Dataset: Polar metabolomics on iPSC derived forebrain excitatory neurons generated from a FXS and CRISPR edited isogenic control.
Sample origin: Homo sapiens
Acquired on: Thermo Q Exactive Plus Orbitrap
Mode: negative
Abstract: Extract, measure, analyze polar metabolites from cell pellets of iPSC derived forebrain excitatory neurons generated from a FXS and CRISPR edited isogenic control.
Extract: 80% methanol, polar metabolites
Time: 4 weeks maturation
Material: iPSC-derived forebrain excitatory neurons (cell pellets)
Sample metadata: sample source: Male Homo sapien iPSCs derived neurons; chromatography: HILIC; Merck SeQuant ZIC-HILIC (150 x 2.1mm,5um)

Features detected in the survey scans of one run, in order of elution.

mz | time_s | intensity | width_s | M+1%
120.995 | 189 | 1.7e5 | 110 | -
190.081 | 189 | 5.1e4 | 7 | -
168.049 | 190 | 5.9e4 | 7 | -
460.062 | 190 | 5.6e4 | 45 | -
134.894 | 190 | 4.5e4 | 19 | -
165.091 | 192 | 8.2e4 | 48 | -
137.940 | 192 | 5.3e4 | 7 | -
182.046 | 193 | 2.0e5 | 114 | -
132.039 | 193 | 1.7e5 | 91 | -
143.070 | 193 | 9.8e4 | 102 | -
238.085 | 193 | 8.6e4 | 12 | -
226.109 | 193 | 8.6e4 | 68 | -
186.067 | 193 | 8.2e4 | 9 | -
206.046 | 193 | 7.7e4 | 33 | -
76.987 | 193 | 6.8e4 | 9 | -
127.014 | 193 | 6.7e4 | 6 | -
250.085 | 193 | 6.1e4 | 7 | -
188.082 | 193 | 5.9e4 | 9 | -
290.116 | 193 | 5.4e4 | 6 | -
175.025 | 193 | 5.2e4 | 14 | -
96.968 | 193 | 4.7e4 | 6 | -
228.100 | 193 | 4.4e4 | 4 | -
252.089 | 193 | 4.0e4 | 32 | -
163.050 | 193 | 3.6e4 | 6 | -
258.111 | 193 | 3.6e4 | 4 | -
235.083 | 193 | 3.5e4 | 4 | -
126.929 | 195 | 2.0e5 | 12 | -
128.926 | 195 | 1.4e5 | 6 | -
126.920 | 196 | 1.4e5 | 10 | -
135.970 | 196 | 1.1e5 | 159 | -
128.917 | 196 | 8.9e4 | 7 | -
168.041 | 196 | 7.6e4 | 17 | -
107.060 | 196 | 7.1e4 | 10 | -
242.068 | 196 | 6.1e4 | 40 | -
258.100 | 196 | 6.0e4 | 20 | -
256.084 | 196 | 6.0e4 | 4 | -
103.998 | 196 | 5.4e4 | 7 | -
168.077 | 196 | 5.0e4 | 12 | -
269.104 | 196 | 4.6e4 | 4 | -
227.057 | 198 | 4.6e4 | 4 | -
